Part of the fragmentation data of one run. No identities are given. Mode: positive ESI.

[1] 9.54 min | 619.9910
210.994; I=2454
226.981; I=2208
248.987; I=2454
287.946; I=2515
288.996; I=2208
295.896; I=2822
309.945; I=2271
337.957; I=2147
347.214; I=2208
361.858; I=2147
373.967; I=2700
393.969; I=3743
416.983; I=2761
455.987; I=6748
475.991; I=9263
477.996; I=5645
540.007; I=10000
558.024; I=4907

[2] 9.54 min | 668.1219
117.093; I=2635
159.109; I=1697
175.130; I=2099
186.127; I=1742
251.129; I=1652
253.929; I=1786
256.159; I=1786
262.099; I=1742
283.265; I=2367
296.907; I=1652
371.243; I=1786
389.249; I=2323
438.284; I=1742
447.296; I=1742
646.431; I=1786
662.227; I=1831
666.385; I=1652
668.118; I=10000

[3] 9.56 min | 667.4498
140.957; I=1006
157.103; I=1006
175.135; I=1034
203.126; I=1006
203.182; I=1537
233.173; I=1760
255.156; I=1537
311.290; I=1984
333.237; I=1006
371.239; I=2123
389.247; I=1816
409.763; I=1089
505.333; I=1006
643.462; I=1173
651.768; I=1201
652.444; I=1061
663.506; I=1285
667.448; I=10000

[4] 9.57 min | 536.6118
140.902; I=489
147.013; I=473
148.016; I=473
181.083; I=855
235.023; I=473
267.160; I=473
282.278; I=3083
283.279; I=489
293.212; I=519
295.897; I=794
296.896; I=580
298.343; I=550
401.003; I=489
411.248; I=504
463.222; I=504
493.127; I=473
534.596; I=703
536.608; I=10000

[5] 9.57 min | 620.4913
106.992; I=1631
233.289; I=1503
235.964; I=1503
241.100; I=1503
295.898; I=1674
338.939; I=1674
347.183; I=1545
375.968; I=2061
393.972; I=2617
414.965; I=1588
421.840; I=1545
455.988; I=2747
475.989; I=4207
477.991; I=2361
540.005; I=10000
541.016; I=1760
558.016; I=5967
618.734; I=1545

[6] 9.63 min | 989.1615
87.045; I=2520
203.125; I=3445
204.129; I=1825
258.165; I=2313
261.170; I=1105
380.263; I=1182
417.248; I=1260
429.276; I=1414
434.013; I=1182
434.308; I=1105
475.281; I=1465
484.257; I=1028
591.383; I=1157
621.433; I=1157
986.183; I=1362
986.690; I=2595
987.179; I=1722
989.162; I=10000

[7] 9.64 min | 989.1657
87.042; I=2099
117.091; I=2597
133.074; I=1459
184.011; I=1245
200.121; I=1637
203.130; I=3131
218.962; I=1672
261.173; I=2278
287.178; I=1245
533.329; I=1423
591.375; I=2278
650.427; I=1744
708.448; I=1423
782.876; I=1245
986.178; I=3026
986.683; I=3131
987.193; I=1922
989.164; I=10000

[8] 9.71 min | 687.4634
117.091; I=1218
153.088; I=1250
226.951; I=1184
233.177; I=1843
237.003; I=1349
255.159; I=1349
295.892; I=1382
313.202; I=1448
359.200; I=1283
447.327; I=1250
505.352; I=1250
545.852; I=1415
574.890; I=1283
625.440; I=1283
685.434; I=5198
685.760; I=1283
685.896; I=1579
687.465; I=10000

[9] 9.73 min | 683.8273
87.044; I=10000
117.091; I=3354
175.132; I=4551
203.130; I=2455
255.155; I=2695
258.161; I=2455
295.897; I=2754
331.206; I=2935
371.248; I=3174
385.234; I=2515
389.253; I=3594
417.254; I=2455
423.277; I=3174
447.283; I=2576
472.293; I=3113
487.320; I=4431
503.326; I=2754
631.436; I=2993

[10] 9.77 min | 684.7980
87.043; I=10000
117.091; I=5298
145.084; I=4956
200.121; I=6411
203.126; I=8032
244.162; I=3845
255.156; I=4529
295.892; I=3845
341.191; I=7520
365.221; I=4871
371.237; I=3418
389.252; I=5811
394.243; I=4529
458.947; I=3589
467.306; I=4016
475.284; I=5044
591.370; I=5298
597.391; I=5557

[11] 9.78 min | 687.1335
87.045; I=1779
117.090; I=1895
200.128; I=1137
295.895; I=1954
359.212; I=1254
389.251; I=1399
394.755; I=1166
431.281; I=1545
452.781; I=1661
457.277; I=1488
487.287; I=1488
531.325; I=1166
540.359; I=1225
561.352; I=1312
670.769; I=1195
671.097; I=1195
685.434; I=2623
687.132; I=10000

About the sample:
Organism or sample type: Homo sapiens
MS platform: maXis
Preparation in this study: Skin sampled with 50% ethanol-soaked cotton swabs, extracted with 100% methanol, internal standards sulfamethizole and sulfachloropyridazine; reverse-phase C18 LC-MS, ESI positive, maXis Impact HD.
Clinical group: transplant recipients, chronic illness
Time: clinic visit
Material: face skin swab
Method: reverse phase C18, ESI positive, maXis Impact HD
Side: Left
Extract: methanol 100%
Treatment: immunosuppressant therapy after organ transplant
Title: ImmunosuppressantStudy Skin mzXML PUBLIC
